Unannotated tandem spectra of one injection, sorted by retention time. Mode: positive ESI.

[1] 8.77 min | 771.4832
  [109.1020,1]
  [123.0357,1]
  [197.0826,1]
  [201.1648,1]
  [242.9664,1]
  [259.1305,1]
  [319.2112,1]
  [323.1458,1]
  [327.0825,1]
  [398.2352,1]
  [457.2942,1]
  [685.3658,1]
  [768.5200,1]
  [769.3848,1]
  [771.4860,100]

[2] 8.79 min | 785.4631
  [122.0599,1]
  [137.1348,1]
  [184.0715,10]
  [243.2177,1]
  [257.0066,1]
  [297.1335,1]
  [335.2003,1]
  [369.2086,1]
  [395.2053,1]
  [431.2489,1]
  [441.1984,1]
  [473.1941,1]
  [490.3293,1]
  [491.3301,1]
  [524.3754,1]
  [727.4500,2]
  [728.4721,1]
  [785.4648,100]

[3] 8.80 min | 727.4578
  [85.0262,1]
  [124.1208,1]
  [135.0811,1]
  [135.1141,1]
  [175.1103,1]
  [199.0923,1]
  [211.1327,2]
  [213.1281,1]
  [261.2220,1]
  [285.1746,1]
  [286.1594,1]
  [335.2558,1]
  [379.1689,1]
  [545.3688,1]
  [641.3517,2]
  [707.3932,1]
  [708.4588,1]
  [727.4604,100]

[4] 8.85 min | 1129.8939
  [149.1323,3]
  [163.1478,2]
  [169.1225,2]
  [177.1636,3]
  [191.1793,2]
  [195.1379,3]
  [209.1534,3]
  [223.1698,3]
  [245.2263,2]
  [249.1850,3]
  [263.2001,3]
  [323.2731,5]
  [341.2838,14]
  [342.2867,4]
  [359.2939,100]
  [360.2973,24]
  [361.3008,3]

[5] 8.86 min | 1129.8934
  [149.1323,3]
  [163.1479,3]
  [169.1224,2]
  [177.1635,3]
  [195.1377,4]
  [209.1537,3]
  [223.1692,3]
  [245.2264,3]
  [249.1850,3]
  [263.2006,3]
  [323.2732,5]
  [341.2835,14]
  [342.2873,3]
  [359.2941,100]
  [360.2975,24]
  [361.3007,3]

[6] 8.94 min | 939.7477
  [339.2203,19]
  [340.2245,4]
  [357.2307,45]
  [358.2343,8]
  [375.2423,7]
  [639.4865,100]
  [640.4903,37]
  [641.4931,8]

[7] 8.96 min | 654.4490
  [189.0053,7]
  [215.0586,6]
  [259.0655,7]
  [269.0837,6]
  [270.0901,11]
  [271.0843,11]
  [299.1167,10]
  [334.1615,13]
  [335.1636,9]
  [336.1746,100]
  [337.1815,70]
  [338.1839,13]
  [339.1827,20]
  [354.1890,17]
  [355.1920,61]
  [356.1963,12]
  [357.1945,6]
  [368.1648,11]

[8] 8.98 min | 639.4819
  [321.2104,19]
  [322.2112,4]
  [323.2581,6]
  [339.2207,94]
  [339.2882,4]
  [340.2257,17]
  [341.2192,3]
  [357.2301,100]
  [358.2340,19]
  [359.2397,4]
  [362.2310,2]
  [375.2426,17]
  [376.2485,4]
  [380.2440,4]
  [639.4851,13]

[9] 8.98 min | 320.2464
  [83.0866,41]
  [97.0706,35]
  [107.0860,100]
  [111.0801,56]
  [115.0056,35]
  [135.1180,67]
  [143.0855,34]
  [151.1102,38]
  [213.0828,36]
  [215.0747,33]
  [223.0999,38]
  [229.0716,35]
  [231.0882,35]
  [259.1199,33]

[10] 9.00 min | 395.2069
  [127.9941,10]
  [131.9836,19]
  [149.0968,13]
  [155.0704,14]
  [173.0143,11]
  [174.9876,17]
  [189.0054,18]
  [215.0605,10]
  [240.0388,14]
  [241.0525,15]
  [257.0450,12]
  [257.0663,10]
  [259.0626,100]
  [260.0628,10]
  [336.1965,15]
  [337.1834,13]
  [339.2246,23]
  [355.1924,10]

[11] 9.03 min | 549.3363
  [104.1093,3]
  [123.0792,4]
  [131.0856,3]
  [166.0839,3]
  [180.1015,14]
  [184.0762,14]
  [186.9640,3]
  [229.1723,5]
  [255.1454,7]
  [257.1649,100]
  [258.1650,11]
  [300.1854,4]
  [349.2299,3]
  [422.2422,16]
  [423.2442,11]
  [424.2533,4]
  [493.9972,4]
  [547.3166,5]

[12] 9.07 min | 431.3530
  [123.0811,8]
  [145.1016,7]
  [149.0943,12]
  [151.0751,100]
  [152.0760,7]
  [161.1310,7]
  [173.1283,5]
  [177.0876,17]
  [191.1071,37]
  [192.1093,7]
  [203.1036,5]
  [205.1232,13]
  [253.1923,5]
  [255.2117,15]
  [256.2139,5]
  [271.2075,7]
  [273.2191,11]
  [289.2207,5]

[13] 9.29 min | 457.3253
  [107.0839,5]
  [133.1016,6]
  [137.0948,4]
  [138.1028,4]
  [149.0957,30]
  [149.1379,5]
  [159.1154,4]
  [165.0920,69]
  [185.1319,5]
  [191.1814,5]
  [203.1047,4]
  [207.1730,3]
  [228.1426,4]
  [321.2773,12]
  [449.2599,6]
  [455.2737,6]
  [455.3069,14]
  [457.3270,100]

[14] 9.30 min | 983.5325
  [355.2138,6]
  [433.3321,4]
  [457.3194,7]
  [491.2647,5]
  [499.3404,5]
  [524.2032,4]
  [549.2414,5]
  [949.5593,4]
  [983.5411,100]

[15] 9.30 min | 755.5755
  [180.1018,3]
  [184.0717,9]
  [321.1764,2]
  [321.2398,59]
  [322.2416,16]
  [455.3175,8]
  [456.3210,7]
  [457.3292,100]
  [458.3320,29]
  [459.3345,3]
  [605.3975,2]

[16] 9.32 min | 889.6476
  [455.2458,2]
  [455.3122,42]
  [456.3169,26]
  [457.3287,100]
  [458.3339,28]
  [459.3390,4]

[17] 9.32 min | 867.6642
  [143.1059,3]
  [177.0908,3]
  [255.2089,15]
  [256.2148,3]
  [273.2219,44]
  [274.2268,6]
  [357.2748,3]
  [399.3265,3]
  [415.3204,40]
  [416.3209,10]
  [417.3366,27]
  [418.3416,6]
  [433.3281,100]
  [434.3349,30]
  [435.3328,5]
  [436.3092,3]
  [437.1932,4]
  [473.2639,3]

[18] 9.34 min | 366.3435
  [95.0843,5]
  [107.0872,3]
  [189.0477,4]
  [189.1624,4]
  [215.1799,3]
  [257.2219,4]
  [282.3178,6]
  [296.3309,100]
  [297.3345,16]
  [338.3738,4]
  [366.3481,41]

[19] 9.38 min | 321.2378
  [86.9704,5]
  [160.1031,5]
  [163.0249,5]
  [181.0878,6]
  [197.0661,5]
  [199.1018,7]
  [201.1232,8]
  [205.0750,5]
  [223.1201,6]
  [227.1335,8]
  [231.0955,5]
  [241.1664,5]
  [245.1389,6]
  [309.2099,6]
  [321.2414,100]

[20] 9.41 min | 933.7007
  [337.2046,9]
  [355.2151,25]
  [356.2192,4]
  [373.2258,5]
  [635.4548,100]
  [636.4581,37]
  [637.4609,7]

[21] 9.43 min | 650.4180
  [215.0578,13]
  [271.0833,13]
  [273.0777,8]
  [295.1015,7]
  [332.1434,9]
  [334.1578,13]
  [350.1529,29]
  [351.1593,9]
  [352.1710,8]
  [353.1766,25]
  [354.1812,6]
  [355.1763,10]
  [370.1877,16]
  [371.1876,100]
  [372.1926,23]
  [373.1871,31]
  [384.1594,8]
  [650.4223,7]

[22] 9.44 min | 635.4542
  [184.0734,3]
  [321.2412,3]
  [337.2053,37]
  [338.2071,7]
  [355.2151,100]
  [356.2180,19]
  [357.2210,3]
  [373.2257,22]
  [374.2288,6]
  [378.2317,3]
  [635.4547,15]

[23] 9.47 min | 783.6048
  [184.0743,6]
  [321.2392,4]
  [321.2772,8]
  [483.3438,4]
  [484.3517,44]
  [485.3592,100]
  [486.3626,27]
  [487.3711,5]

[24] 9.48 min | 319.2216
  [80.0563,5]
  [105.0683,4]
  [109.1018,15]
  [137.0962,21]
  [147.0827,7]
  [161.0447,4]
  [165.0919,100]
  [166.0928,18]
  [167.0972,5]
  [183.0318,4]
  [193.0824,5]
  [201.1172,6]
  [215.0953,4]
  [217.1098,5]
  [219.1326,10]
  [220.2219,4]
  [227.1360,4]
  [315.2142,4]

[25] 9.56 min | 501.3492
  [111.0792,33]
  [133.0901,32]
  [135.1158,32]
  [321.2843,42]
  [322.2801,36]
  [441.3788,28]
  [449.2564,35]
  [483.3403,100]
  [484.3534,41]
  [498.2726,40]
  [499.3329,87]
  [499.3712,87]

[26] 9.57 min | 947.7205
  [321.2758,3]
  [483.3405,5]
  [484.3517,86]
  [485.3588,100]
  [486.3623,30]
  [487.3640,5]

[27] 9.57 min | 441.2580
  [98.9840,13]
  [137.0936,10]
  [149.0945,13]
  [149.1305,5]
  [165.0904,100]
  [166.0899,5]
  [177.0936,6]
  [183.0402,13]
  [187.0353,56]
  [191.1791,5]
  [203.1104,5]
  [205.1222,6]
  [217.1242,9]
  [245.1535,9]
  [313.2721,9]
  [314.2775,6]
  [426.3512,7]
  [441.2567,7]

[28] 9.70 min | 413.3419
  [119.0872,10]
  [121.1027,10]
  [147.1137,9]
  [149.1344,7]
  [151.0762,26]
  [161.1350,8]
  [162.0706,7]
  [165.0907,11]
  [177.0914,100]
  [178.0989,12]
  [187.0792,7]
  [189.0894,11]
  [189.1283,9]
  [191.0707,7]
  [191.1058,41]
  [203.1075,42]
  [255.2076,8]
  [413.3401,15]

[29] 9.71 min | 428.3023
  [107.0845,2]
  [109.1046,5]
  [137.0967,8]
  [151.0747,23]
  [161.1326,3]
  [165.0908,100]
  [166.0941,11]
  [177.0908,8]
  [190.0934,3]
  [191.1066,5]
  [203.1070,4]
  [205.1221,16]
  [206.1235,3]
  [253.1962,5]
  [271.2058,15]
  [319.1984,4]
  [337.2044,12]
  [338.2075,3]

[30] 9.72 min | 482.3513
  [85.0283,3]
  [153.0579,3]
  [165.0913,66]
  [165.1197,3]
  [166.0955,12]
  [175.1514,3]
  [186.0650,6]
  [187.1523,3]
  [189.0854,3]
  [205.1204,6]
  [319.2674,3]
  [321.2765,100]
  [322.2803,17]
  [335.2272,3]
  [337.1974,3]
  [337.2381,3]
  [367.3357,3]
  [413.2458,3]

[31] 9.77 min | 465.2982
  [135.1170,3]
  [137.0961,8]
  [149.0965,3]
  [164.0836,11]
  [165.0903,100]
  [166.0941,20]
  [167.0975,5]
  [177.0935,2]
  [205.1227,13]
  [206.1308,3]
  [315.2307,2]
  [339.2926,3]
  [426.3468,3]
  [427.3508,3]
  [444.3611,9]
  [445.3633,5]
  [465.2930,3]

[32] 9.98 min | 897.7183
  [151.0757,18]
  [165.0917,3]
  [177.0925,6]
  [191.1069,13]
  [203.1068,3]
  [205.1247,7]
  [217.1224,4]
  [221.1181,13]
  [231.1387,8]
  [293.2784,3]
  [413.3442,20]
  [414.3479,3]
  [431.3528,100]
  [432.2697,3]
  [432.3545,29]
  [433.3566,4]
  [437.1899,2]
  [471.3474,3]

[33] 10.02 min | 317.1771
  [95.0710,5]
  [97.1038,6]
  [97.9702,10]
  [109.1013,9]
  [110.9757,9]
  [123.0415,7]
  [146.9947,8]
  [165.0048,7]
  [187.0287,6]
  [187.1156,12]
  [203.0155,6]
  [203.0582,7]
  [221.0776,6]
  [227.0968,11]
  [229.0789,6]
  [245.1080,7]
  [317.1778,100]

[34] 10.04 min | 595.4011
  [317.1789,100]
  [318.1809,18]
  [335.1892,41]
  [336.1923,10]
  [340.3658,2]
  [358.2018,5]
  [576.4843,2]

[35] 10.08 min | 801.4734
  [184.0751,4]
  [186.0798,2]
  [206.0816,2]
  [227.0625,2]
  [265.1292,2]
  [311.1284,3]
  [318.1752,3]
  [333.2116,4]
  [367.1934,2]
  [425.2666,2]
  [443.2626,3]
  [491.2623,17]
  [492.2643,6]
  [551.2930,5]
  [552.2843,3]
  [680.5012,2]
  [799.4512,2]
  [801.4772,100]

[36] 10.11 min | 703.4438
  [95.0864,6]
  [121.1028,6]
  [133.1006,5]
  [147.1157,8]
  [173.0791,5]
  [184.0743,16]
  [184.1492,5]
  [193.1211,6]
  [211.1310,4]
  [229.1550,100]
  [230.1573,12]
  [238.1241,5]
  [313.2719,6]
  [332.1754,5]
  [413.1873,5]
  [595.4644,4]
  [701.4162,5]
  [701.4510,7]

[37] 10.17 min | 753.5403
  [165.0904,10]
  [177.0356,4]
  [293.1798,4]
  [328.1455,7]
  [413.3383,4]
  [425.3333,5]
  [426.3438,6]
  [590.4174,5]
  [592.4355,100]
  [593.4337,43]
  [594.4437,10]
  [608.4351,8]
  [609.4348,5]
  [610.4416,19]
  [611.4433,6]
  [626.4424,6]
  [717.5118,7]
  [751.5344,6]

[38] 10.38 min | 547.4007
  [293.1784,37]
  [294.1833,8]
  [311.1890,100]
  [312.1926,20]
  [313.1922,3]
  [329.1977,21]
  [330.2028,3]
  [334.1984,2]

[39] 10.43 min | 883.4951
  [188.1416,3]
  [195.0578,3]
  [205.1214,5]
  [311.1976,3]
  [322.1176,5]
  [333.1656,4]
  [355.2896,4]
  [421.3579,6]
  [437.1977,4]
  [471.3429,3]
  [485.3636,5]
  [501.3596,5]
  [627.2609,9]
  [631.4103,3]
  [659.3652,9]
  [721.4499,8]
  [722.4508,3]
  [883.5020,100]

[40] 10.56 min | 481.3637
  [165.0912,65]
  [166.0938,16]
  [167.0579,7]
  [179.0688,9]
  [191.1044,13]
  [207.0282,10]
  [223.0605,20]
  [224.0645,13]
  [225.0419,39]
  [226.0459,19]
  [227.0408,12]
  [281.0537,14]
  [299.0594,32]
  [300.0612,15]
  [301.0582,8]
  [321.2766,12]
  [451.3683,12]
  [481.3636,100]

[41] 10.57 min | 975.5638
  [95.0880,7]
  [177.0843,4]
  [267.1240,6]
  [353.2646,4]
  [369.3609,5]
  [481.3592,6]
  [485.3604,4]
  [501.2256,4]
  [501.3548,13]
  [511.3428,6]
  [515.3309,18]
  [516.3356,6]
  [644.0097,4]
  [681.3427,5]
  [682.3459,6]
  [697.3481,7]
  [813.5203,6]
  [975.5620,100]

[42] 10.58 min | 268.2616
  [95.0835,5]
  [154.9623,6]
  [156.8898,12]
  [211.0984,6]
  [268.2650,100]

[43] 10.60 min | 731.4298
  [95.0813,3]
  [134.9841,4]
  [161.1298,4]
  [184.0712,14]
  [189.0327,9]
  [195.1028,3]
  [197.0726,3]
  [243.0871,4]
  [283.1057,3]
  [335.2568,6]
  [453.2108,15]
  [497.3100,4]
  [519.2252,4]
  [519.2925,14]
  [520.2974,11]
  [712.6013,3]
  [729.4544,4]
  [731.4299,100]

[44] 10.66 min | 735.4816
  [165.0892,16]
  [179.0482,11]
  [184.0713,5]
  [189.0305,5]
  [205.1242,4]
  [213.1048,4]
  [225.0937,4]
  [233.0634,8]
  [271.1184,4]
  [308.0880,18]
  [309.0869,4]
  [429.3636,5]
  [605.3977,7]
  [606.4069,4]
  [732.4193,4]
  [733.4632,6]
  [733.5394,4]
  [735.4885,100]

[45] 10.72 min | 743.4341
  [137.0612,2]
  [184.0793,3]
  [209.0803,3]
  [230.1611,2]
  [241.1947,2]
  [247.1320,4]
  [307.2252,3]
  [310.1022,2]
  [335.2549,2]
  [336.2599,2]
  [440.2873,3]
  [441.3005,6]
  [465.2101,11]
  [466.2143,2]
  [519.2936,21]
  [520.2929,5]
  [741.5585,2]
  [743.4358,100]

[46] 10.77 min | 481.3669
  [165.0903,18]
  [166.0937,7]
  [173.1336,6]
  [177.0860,7]
  [179.0659,5]
  [187.0714,6]
  [193.1223,7]
  [217.1306,5]
  [243.1490,7]
  [251.1242,5]
  [295.1141,5]
  [298.0953,5]
  [300.0688,6]
  [319.2667,5]
  [329.2539,7]
  [356.2276,5]
  [479.3517,17]
  [481.3651,100]

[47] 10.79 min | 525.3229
  [137.0919,8]
  [149.0951,10]
  [163.1125,14]
  [164.0812,23]
  [165.0903,100]
  [166.0923,15]
  [177.0894,8]
  [189.1272,11]
  [191.1058,13]
  [205.1224,21]
  [213.1197,7]
  [219.1304,13]
  [299.1877,22]
  [317.1979,7]
  [343.2014,8]
  [428.3618,14]
  [429.3751,13]
  [525.3153,8]

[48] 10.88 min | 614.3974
  [255.0718,7]
  [256.0746,7]
  [264.0806,6]
  [275.0735,15]
  [277.0876,21]
  [278.0963,21]
  [281.0849,9]
  [291.1066,6]
  [295.0996,26]
  [296.1008,6]
  [309.1110,10]
  [330.1262,6]
  [332.1420,22]
  [333.1463,7]
  [334.1603,100]
  [335.1636,50]
  [336.1671,6]
  [337.1648,8]

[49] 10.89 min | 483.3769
  [135.1126,3]
  [137.0553,3]
  [147.1045,4]
  [151.1348,3]
  [164.0716,4]
  [176.1361,3]
  [188.1514,3]
  [189.1619,4]
  [193.1262,3]
  [209.0850,4]
  [226.1207,3]
  [227.0983,4]
  [255.1202,3]
  [320.2567,5]
  [321.2766,51]
  [341.1978,3]
  [481.3640,32]
  [483.3779,100]

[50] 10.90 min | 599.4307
  [157.1002,4]
  [197.1318,2]
  [319.1935,61]
  [320.1985,17]
  [321.1949,2]
  [337.2051,100]
  [338.2069,23]
  [339.2218,3]
  [355.2228,5]

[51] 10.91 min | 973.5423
  [142.0266,7]
  [193.0802,8]
  [334.1650,13]
  [335.1615,31]
  [336.1761,35]
  [337.1699,49]
  [338.1734,10]
  [339.1600,10]
  [354.1859,10]
  [355.2032,7]
  [368.1645,8]
  [410.2056,11]
  [513.3610,12]
  [681.3438,10]
  [695.3207,11]
  [970.5814,11]
  [971.5846,8]
  [973.5461,100]

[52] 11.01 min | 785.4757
  [184.0728,100]
  [185.0809,4]
  [275.2090,5]
  [307.2197,3]
  [329.1788,3]
  [335.1636,6]
  [466.3001,4]
  [470.2816,4]
  [471.3713,4]
  [491.2670,14]
  [492.2609,7]
  [505.3297,3]
  [507.2509,4]
  [508.2571,3]
  [519.2880,5]
  [535.2917,11]
  [703.4478,5]
  [785.4809,91]

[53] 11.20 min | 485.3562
  [107.0875,5]
  [153.0499,3]
  [154.0876,3]
  [161.1350,4]
  [186.0586,3]
  [188.0724,3]
  [228.2283,4]
  [236.0248,3]
  [249.1122,3]
  [249.1340,3]
  [321.2777,65]
  [322.2792,24]
  [453.3683,9]
  [482.3730,5]
  [483.2422,3]
  [483.3001,4]
  [483.3825,68]
  [485.3605,100]

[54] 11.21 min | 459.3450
  [109.1013,4]
  [121.1009,4]
  [135.1147,6]
  [136.0898,4]
  [149.0968,11]
  [149.1357,4]
  [163.1091,7]
  [164.0823,14]
  [165.0915,100]
  [166.0934,9]
  [177.0897,7]
  [189.1655,4]
  [191.1066,9]
  [203.1094,4]
  [205.1217,17]
  [219.1382,8]
  [426.3505,4]
  [444.3579,17]

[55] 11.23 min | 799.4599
  [123.0393,6]
  [173.0827,5]
  [184.0749,17]
  [233.1918,5]
  [313.1796,10]
  [331.1882,19]
  [333.1949,5]
  [337.2629,6]
  [483.3087,5]
  [483.3831,10]
  [485.3556,11]
  [491.2598,38]
  [519.3016,8]
  [549.2644,7]
  [701.3798,8]
  [781.4457,19]
  [782.4525,11]
  [799.4594,100]

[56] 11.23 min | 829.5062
  [123.0415,2]
  [184.0722,4]
  [333.2144,3]
  [335.2816,2]
  [339.2148,2]
  [396.2199,2]
  [397.0518,2]
  [483.3982,2]
  [485.1142,2]
  [499.3310,3]
  [500.3462,2]
  [519.2906,13]
  [520.2617,2]
  [520.3015,4]
  [543.3184,2]
  [551.2830,9]
  [827.4492,2]
  [829.5076,100]

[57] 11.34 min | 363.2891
  [107.0834,6]
  [121.1030,8]
  [123.0803,7]
  [179.1414,100]
  [180.1443,6]
  [191.1353,5]
  [319.1895,7]
  [339.2194,10]
  [363.2867,13]

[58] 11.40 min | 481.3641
  [163.0751,5]
  [177.0920,5]
  [191.1494,4]
  [228.2356,15]
  [255.2247,8]
  [256.2645,7]
  [283.2582,14]
  [319.2670,5]
  [323.1466,4]
  [328.2895,4]
  [451.3507,18]
  [452.3591,13]
  [465.3353,5]
  [479.2193,4]
  [479.3447,9]
  [481.3634,100]

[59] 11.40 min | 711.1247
  [131.0874,6]
  [161.1321,5]
  [191.1395,6]
  [195.0490,5]
  [195.0989,6]
  [217.0934,6]
  [233.1007,5]
  [353.7860,6]
  [395.3102,8]
  [396.3121,6]
  [600.5022,6]
  [711.1263,100]

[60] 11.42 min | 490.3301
  [93.0706,38]
  [95.0848,28]
  [107.0879,27]
  [109.0997,29]
  [121.1021,31]
  [135.1179,43]
  [146.0606,31]
  [158.0590,37]
  [165.0897,32]
  [177.1316,30]
  [206.0827,29]
  [213.1657,53]
  [224.0894,27]
  [357.2790,39]
  [428.3538,63]
  [463.3355,31]
  [472.3253,35]
  [490.3327,100]

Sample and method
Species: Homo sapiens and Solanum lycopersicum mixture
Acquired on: maXis
Extract: 70/30 methanol/water, SPE Oasis HLB
Material: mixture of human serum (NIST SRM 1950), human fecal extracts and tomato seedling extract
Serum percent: 0
Project: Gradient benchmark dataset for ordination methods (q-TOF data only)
